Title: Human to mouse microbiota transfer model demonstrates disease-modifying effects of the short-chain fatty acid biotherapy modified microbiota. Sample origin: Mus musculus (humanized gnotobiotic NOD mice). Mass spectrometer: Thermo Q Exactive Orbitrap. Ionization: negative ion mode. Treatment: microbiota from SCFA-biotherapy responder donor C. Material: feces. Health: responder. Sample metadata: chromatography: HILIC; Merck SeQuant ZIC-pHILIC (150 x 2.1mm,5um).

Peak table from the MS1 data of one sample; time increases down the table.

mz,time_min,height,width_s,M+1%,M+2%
318.082,14.84,4.6e5,19,-,-
265.083,14.84,4.2e5,14,-,-
288.081,14.84,3.7e5,24,-,-
293.033,14.84,3.0e5,48,-,-
387.140,14.84,2.7e5,14,-,-
110.025,14.84,2.7e5,27,-,-
152.059,14.85,2.4e6,17,-,-
202.003,14.85,1.3e6,22,-,-
415.183,14.85,1.1e6,44,-,-
182.046,14.85,9.2e5,23,-,-
186.026,14.85,5.7e5,19,-,-
312.120,14.85,5.6e5,18,-,-
337.062,14.85,4.6e5,12,-,-
184.061,14.85,4.5e5,27,-,-
283.105,14.85,3.4e5,26,-,-
153.055,14.85,3.3e5,18,-,-
610.093,14.85,3.0e5,19,-,-
354.104,14.85,2.9e5,21,-,-
347.109,14.85,2.9e5,26,-,-
278.124,14.85,2.7e5,31,-,-
147.043,14.87,9.4e5,19,-,-
300.084,14.87,6.3e5,16,-,-
209.045,14.87,3.4e5,33,-,-
440.175,14.87,2.7e5,20,-,-
300.155,14.87,2.7e5,12,-,-
391.135,14.87,2.7e5,8,-,-
208.020,14.88,6.3e5,26,-,-
331.046,14.88,4.7e5,11,-,-
293.099,14.88,4.5e5,13,-,-
446.186,14.88,4.1e5,13,-,-
319.066,14.88,4.0e5,19,-,-
251.056,14.88,3.3e5,23,-,-
361.124,14.88,3.2e5,46,-,-
308.044,14.88,3.2e5,12,-,-
94.980,14.90,2.8e6,8,-,-
224.067,14.90,2.3e6,16,8,-
326.109,14.90,2.0e6,35,-,-
246.061,14.90,2.0e6,28,14,-
150.023,14.90,1.9e6,18,-,-
273.061,14.90,1.7e6,65,-,-
146.036,14.90,1.4e6,16,-,-
348.091,14.90,1.1e6,32,-,-
301.053,14.90,1.1e6,17,-,-
335.146,14.90,7.9e5,18,-,-
297.145,14.90,6.9e5,11,-,-
384.096,14.90,4.3e5,13,-,-
458.149,14.90,3.7e5,7,-,-
482.199,14.90,3.2e5,23,-,-
181.014,14.90,3.2e5,22,-,-
287.034,14.90,3.1e5,18,-,-
289.092,14.90,3.0e5,22,-,-
453.172,14.90,2.8e5,10,-,-
254.033,14.90,2.7e5,24,-,-
174.033,14.90,2.6e5,16,-,-
225.124,14.90,2.6e5,26,-,-
146.026,14.91,1.5e6,27,-,-
146.058,14.91,1.5e6,19,-,-
184.001,14.91,8.8e5,16,-,-
146.070,14.91,6.7e5,10,-,-
272.125,14.91,4.4e5,26,-,-
213.017,14.91,3.4e5,16,-,-
204.087,14.91,3.4e5,14,-,-
488.160,14.91,3.2e5,19,-,-
737.233,14.91,3.0e5,30,-,-
206.997,14.91,2.5e5,10,-,-
303.071,14.93,1.1e6,24,18,-
453.102,14.93,4.5e5,14,-,-
435.113,14.93,3.7e5,29,-,-
296.161,14.93,3.2e5,16,-,-
280.048,14.93,3.0e5,28,-,-
241.002,14.93,2.8e5,20,-,-
308.099,14.94,9.4e5,21,-,-
310.057,14.94,4.3e5,15,-,-
389.167,14.94,3.6e5,26,-,-
430.230,14.94,3.5e5,22,-,-
320.098,14.94,3.5e5,21,-,-
418.194,14.96,7.0e5,13,-,-
306.119,14.96,5.4e5,17,-,-
94.029,14.96,4.1e5,20,-,-
248.023,14.96,3.9e5,19,-,-
223.028,14.96,2.7e5,24,-,-
124.040,14.97,2.5e6,23,13,-
290.087,14.97,1.1e6,25,-,-
355.150,14.97,5.6e5,13,-,-
329.134,14.97,3.4e5,17,-,-
211.082,14.97,3.4e5,22,-,-
187.036,14.97,2.8e5,25,-,-
173.093,14.99,7.1e5,15,-,-
356.098,14.99,3.8e5,16,-,-
279.072,14.99,3.0e5,18,-,-
332.111,14.99,2.8e5,18,-,-
142.051,15.00,1.2e6,38,-,-
188.104,15.00,6.8e5,16,-,-
464.214,15.00,3.4e5,15,-,-
240.085,15.00,3.0e5,11,-,-
263.040,15.00,2.5e5,20,-,-
328.097,15.02,4.7e5,13,-,-
236.023,15.02,4.1e5,22,-,-
366.105,15.02,3.0e5,30,-,-
293.123,15.03,1.0e6,15,-,-
152.072,15.03,9.1e5,15,-,-
167.044,15.03,4.1e5,15,-,-
269.088,15.03,3.2e5,59,-,-
281.114,15.03,3.0e5,21,-,-
237.124,15.03,2.9e5,16,-,-
153.017,15.05,4.5e5,19,-,-
163.025,15.05,3.0e5,47,-,-
179.027,15.05,2.9e5,17,-,-
199.025,15.06,9.9e5,42,-,-
404.178,15.06,3.5e5,17,-,-
127.051,15.06,3.3e5,16,-,-
94.980,15.08,2.8e6,8,-,-
143.035,15.08,1.7e6,48,-,-
229.035,15.08,7.8e5,25,-,-
87.008,15.08,4.7e5,26,-,-
378.103,15.08,3.9e5,21,-,-
325.125,15.08,3.2e5,9,-,-
240.091,15.08,3.1e5,12,-,-
160.061,15.09,1.7e6,24,-,-
196.061,15.09,8.7e5,21,-,-
280.093,15.09,6.3e5,30,-,-
445.156,15.09,3.8e5,11,-,-
240.018,15.09,3.2e5,15,-,-
317.147,15.09,2.9e5,16,-,-
277.104,15.09,2.7e5,20,-,-
101.024,15.11,2.4e6,53,6,-
119.035,15.11,1.9e6,48,-,-
359.120,15.11,1.3e6,14,-,-
149.045,15.11,6.9e5,20,-,-
274.056,15.11,6.4e5,26,-,-
236.077,15.11,5.9e5,23,-,-
297.083,15.11,5.8e5,31,-,-
94.030,15.11,4.1e5,6,-,-
590.277,15.11,3.2e5,11,-,-
423.119,15.11,2.9e5,17,-,-
430.194,15.11,2.9e5,18,-,-
423.059,15.11,2.8e5,22,-,-
286.078,15.12,4.5e5,26,-,-
291.120,15.12,4.5e5,20,-,-
241.094,15.12,4.1e5,16,-,-
371.157,15.12,3.6e5,18,-,-
531.277,15.12,3.4e5,18,-,-
340.111,15.14,9.7e5,16,-,-
373.159,15.14,7.3e5,17,-,-
262.093,15.14,6.1e5,16,-,-
433.180,15.14,5.3e5,20,-,-
310.068,15.15,9.2e5,17,18,-
245.029,15.15,3.4e5,29,-,-
381.101,15.15,3.3e5,19,-,-
314.087,15.15,3.1e5,22,-,-
288.108,15.15,2.6e5,41,-,-
459.172,15.17,3.3e5,31,-,-
239.067,15.18,7.3e5,17,-,-
267.052,15.18,3.4e5,26,-,-
118.051,15.20,1.1e6,21,-,-
332.146,15.20,1.1e6,33,-,-
245.066,15.20,1.1e6,26,-,-
171.006,15.20,8.7e5,14,-,-
338.087,15.20,8.6e5,19,-,-
451.167,15.20,7.8e5,13,22,-
357.142,15.20,6.3e5,18,-,-
247.093,15.20,5.1e5,20,-,-
218.030,15.20,4.6e5,14,-,-
352.997,15.20,4.6e5,12,-,-
406.118,15.20,2.6e5,18,-,-
207.051,15.22,8.5e5,43,-,-
312.094,15.22,7.0e5,16,-,-
192.990,15.22,5.2e5,22,-,-
334.075,15.22,5.0e5,22,-,-
474.146,15.22,2.8e5,26,-,-
159.030,15.23,2.1e6,21,-,-
115.003,15.23,1.6e6,20,-,-
265.056,15.23,6.8e5,31,-,-
189.040,15.23,6.1e5,26,-,-
114.019,15.23,5.3e5,16,-,-
190.072,15.23,4.0e5,20,-,-
301.140,15.23,2.7e5,12,-,-
337.077,15.23,2.5e5,21,-,-
185.045,15.25,4.4e5,26,-,-
258.061,15.25,4.3e5,43,-,-
374.167,15.25,3.8e5,20,-,-
287.050,15.25,3.7e5,15,-,-
169.050,15.25,2.8e5,23,-,-
229.046,15.26,1.1e6,18,-,-
355.125,15.26,8.3e5,16,-,-
229.012,15.26,6.8e5,14,-,-
187.987,15.26,6.6e5,15,-,-
216.012,15.26,3.9e5,15,-,-
132.020,15.26,3.6e5,16,-,-
221.030,15.26,2.6e5,16,-,-
132.044,15.26,2.5e5,6,-,-
316.115,15.28,1.2e6,33,-,-
88.040,15.28,1.0e6,8,-,-
290.045,15.28,9.1e5,30,-,-
289.140,15.28,9.0e5,30,-,-
321.116,15.28,5.3e5,16,-,-
284.044,15.28,5.0e5,26,-,-
306.083,15.28,4.0e5,23,-,-
360.093,15.28,3.2e5,15,-,-
151.548,15.28,3.0e5,26,-,-
334.033,15.29,2.0e6,15,14,18
217.083,15.29,9.8e5,26,-,-
169.986,15.29,8.6e5,15,-,-
213.040,15.29,7.0e5,39,-,-
157.014,15.29,5.0e5,17,-,-
187.025,15.29,4.3e5,20,-,-
174.023,15.29,4.1e5,19,-,-
132.047,15.29,4.1e5,17,-,-
201.051,15.29,3.3e5,15,-,-
312.073,15.29,2.8e5,26,-,-
90.971,15.31,1.2e6,120,-,-
251.023,15.31,8.2e5,28,-,-
283.097,15.31,6.6e5,18,-,-
486.183,15.31,3.1e5,16,-,-
551.256,15.31,2.5e5,59,-,-
329.111,15.32,8.3e5,15,16,-
286.093,15.32,7.0e5,38,-,-
401.119,15.32,5.2e5,32,-,-
243.098,15.32,3.1e5,25,-,-
230.030,15.34,1.9e6,15,-,-
268.049,15.34,3.6e5,17,-,-
358.125,15.34,3.3e5,36,-,-
202.035,15.35,9.1e5,17,-,-
115.040,15.35,6.1e5,26,-,-
275.077,15.35,5.0e5,26,-,-
289.093,15.35,3.0e5,20,-,-
198.041,15.37,7.9e5,25,-,-
384.188,15.37,3.0e5,16,-,-
445.193,15.37,2.9e5,22,-,-
232.082,15.38,3.7e5,13,-,-
408.096,15.38,3.4e5,16,-,-
264.109,15.38,3.1e5,20,-,-
480.182,15.38,2.9e5,27,-,-
424.150,15.38,2.7e5,15,-,-
281.033,15.38,2.7e5,21,-,-
336.093,15.40,2.2e6,30,-,-
259.046,15.40,8.1e5,26,-,-
137.053,15.40,6.4e5,15,-,-
126.019,15.40,3.1e5,15,-,-
486.090,15.41,5.2e5,18,38,-
151.040,15.41,2.7e5,38,-,-
224.023,15.43,2.1e6,16,8,-
90.971,15.43,1.3e6,5,-,-
242.114,15.43,3.5e5,17,-,-
280.021,15.43,2.8e5,16,-,-
244.046,15.44,2.2e6,19,12,-
182.046,15.44,1.7e6,17,9,-
146.082,15.44,9.8e5,14,-,-
200.067,15.44,5.6e5,16,-,-
347.003,15.44,5.3e5,15,-,-
122.025,15.44,4.5e5,24,-,-
243.051,15.46,1.9e6,20,-,-
405.071,15.46,1.2e6,16,17,-
304.069,15.46,4.6e5,18,-,-
279.017,15.46,3.0e5,24,-,-
335.104,15.46,3.0e5,12,-,-
494.285,15.46,2.6e5,72,-,-
236.030,15.47,1.6e6,14,-,-
274.104,15.47,1.5e6,26,12,-
166.014,15.47,1.2e6,16,-,-
343.994,15.47,1.1e6,48,-,-
337.094,15.47,7.1e5,26,-,-
413.131,15.47,4.2e5,16,-,-
339.063,15.47,3.9e5,10,-,-
319.097,15.47,3.8e5,17,-,-
258.038,15.49,2.5e6,15,-,-
402.103,15.49,1.5e6,19,21,-
429.102,15.49,4.7e5,8,-,-
225.099,15.49,2.8e5,14,-,-
259.082,15.50,1.3e6,25,-,-
206.997,15.50,1.1e6,17,-,-
394.112,15.50,7.8e5,12,24,-
356.098,15.50,7.5e5,16,-,-
301.079,15.50,6.4e5,60,-,-
556.163,15.50,4.5e5,14,-,-
293.045,15.50,3.3e5,15,-,-
270.006,15.50,2.5e5,15,-,-
366.050,15.52,8.5e5,26,-,-
260.088,15.52,5.0e5,43,-,-
399.046,15.52,4.7e5,14,-,-
330.143,15.52,2.9e5,16,-,-
252.004,15.53,6.1e5,12,-,-
357.104,15.53,6.1e5,38,-,-
351.038,15.53,2.8e5,55,-,-
434.214,15.53,2.6e5,22,-,-
382.138,15.55,3.6e5,14,-,-
90.971,15.56,1.4e6,6,-,-
281.125,15.56,9.9e5,13,-,-
493.281,15.56,7.4e5,78,-,-
472.181,15.56,5.0e5,11,31,-
203.104,15.56,3.2e5,19,-,-
272.077,15.58,1.0e6,27,-,-
165.055,15.58,3.2e5,23,-,-
275.125,15.60,7.6e5,16,-,-
149.034,15.60,3.8e5,25,-,-
210.008,15.60,3.2e5,14,-,-
182.013,15.61,2.9e6,15,5,5
90.971,15.61,1.4e6,5,-,-
253.056,15.61,7.3e5,33,-,-
449.119,15.61,3.7e5,16,-,-
432.174,15.63,1.1e6,39,-,-
273.145,15.63,1.1e6,18,15,-
301.104,15.63,6.3e5,27,-,-
103.040,15.63,2.5e5,19,-,-
303.119,15.63,2.5e5,30,-,-
195.041,15.64,2.1e6,16,11,8
308.099,15.64,9.4e5,21,16,-
295.082,15.64,5.2e5,16,-,-
450.199,15.64,4.0e5,15,-,-
227.023,15.64,2.6e5,22,-,-
334.125,15.66,2.7e6,14,11,-
335.146,15.66,2.5e6,22,18,-
212.028,15.66,9.6e5,15,-,-
203.067,15.66,6.4e5,36,-,-
212.056,15.66,5.2e5,22,-,-
264.051,15.66,4.6e5,18,-,-
148.061,15.66,4.6e5,14,-,-
99.009,15.66,3.5e5,22,-,-
343.125,15.66,2.6e5,27,-,-
129.019,15.67,2.0e6,20,-,-
167.035,15.67,1.4e6,17,10,-
279.107,15.67,8.1e5,14,-,-
329.147,15.67,4.5e5,16,-,-
171.041,15.67,3.7e5,16,-,-
239.115,15.67,3.0e5,14,-,-
408.200,15.67,2.5e5,23,-,-
443.178,15.69,1.1e6,37,-,-
260.041,15.69,6.1e5,16,-,-
260.024,15.69,3.3e5,18,-,-
346.055,15.70,1.9e6,16,13,-
358.162,15.70,1.4e6,20,-,-
229.083,15.70,3.3e5,16,-,-
300.086,15.70,3.0e5,12,-,-
178.072,15.70,3.0e5,28,-,-
204.981,15.72,6.4e5,75,-,-
222.077,15.72,4.7e5,16,-,-
284.089,15.72,4.5e5,15,-,-
90.971,15.73,1.4e6,20,-,-
294.083,15.73,8.2e5,19,-,-
322.114,15.73,6.3e5,19,-,-
295.067,15.73,3.1e5,16,-,-
251.056,15.75,6.9e5,17,-,-
343.083,15.75,5.6e5,24,-,-
162.077,15.75,3.1e5,16,-,-
444.181,15.75,3.0e5,23,-,-
132.066,15.76,2.4e6,14,7,-
210.052,15.76,7.3e5,14,-,-
220.083,15.76,2.7e5,25,-,-
233.078,15.78,6.8e5,29,-,-
134.047,15.78,5.0e5,22,-,-
405.115,15.79,2.4e6,20,18,-
154.051,15.79,8.5e5,16,-,-
168.030,15.79,5.4e5,15,-,-
163.040,15.79,4.5e5,17,-,-
280.069,15.79,4.2e5,17,-,-
469.153,15.79,2.6e5,21,-,-
305.088,15.81,1.6e6,19,11,-
369.166,15.81,4.6e5,16,24,-
210.992,15.81,4.5e5,16,-,-
321.131,15.82,3.6e5,34,-,-
473.150,15.82,3.4e5,46,-,-
243.028,15.82,2.7e5,13,-,-
232.046,15.84,9.0e5,17,-,-
468.150,15.85,9.1e5,29,-,-
286.067,15.85,5.5e5,13,-,-
367.087,15.85,4.7e5,18,-,-
470.149,15.85,4.3e5,30,-,-
181.050,15.85,3.4e5,18,-,-
315.131,15.87,2.3e6,19,16,-
230.067,15.87,4.7e5,21,-,-
365.099,15.87,4.6e5,16,-,-
300.071,15.87,4.1e5,20,-,-
241.002,15.87,3.5e5,40,-,-
337.077,15.89,5.3e5,17,-,-
196.070,15.89,4.7e5,15,-,-
293.087,15.89,2.6e5,19,-,-
212.044,15.90,5.5e5,13,-,-
639.109,15.90,5.5e5,16,24,-
322.077,15.90,4.3e5,27,-,-
251.115,15.90,2.7e5,15,-,-
296.089,15.92,1.1e6,26,-,-
495.169,15.92,4.9e5,29,33,-
337.127,15.92,3.7e5,17,-,-
446.189,15.95,2.8e5,27,-,-
218.013,15.96,2.0e6,16,11,5
427.231,15.96,3.5e5,14,-,-
259.141,15.96,3.5e5,14,-,-
108.042,15.96,2.9e5,13,-,-
313.140,15.98,9.8e5,27,19,-
181.014,15.98,5.4e5,16,-,-
263.077,15.99,3.4e5,18,-,-
349.161,16.01,5.1e5,53,-,-
293.136,16.01,3.5e5,16,-,-
363.091,16.01,3.2e5,36,-,-
356.194,16.01,2.7e5,17,-,-
322.044,16.02,7.6e5,14,-,-
323.134,16.02,4.8e5,15,-,-
195.030,16.02,2.7e5,19,-,-
299.136,16.04,2.0e6,19,15,-
339.108,16.04,6.9e5,16,17,-
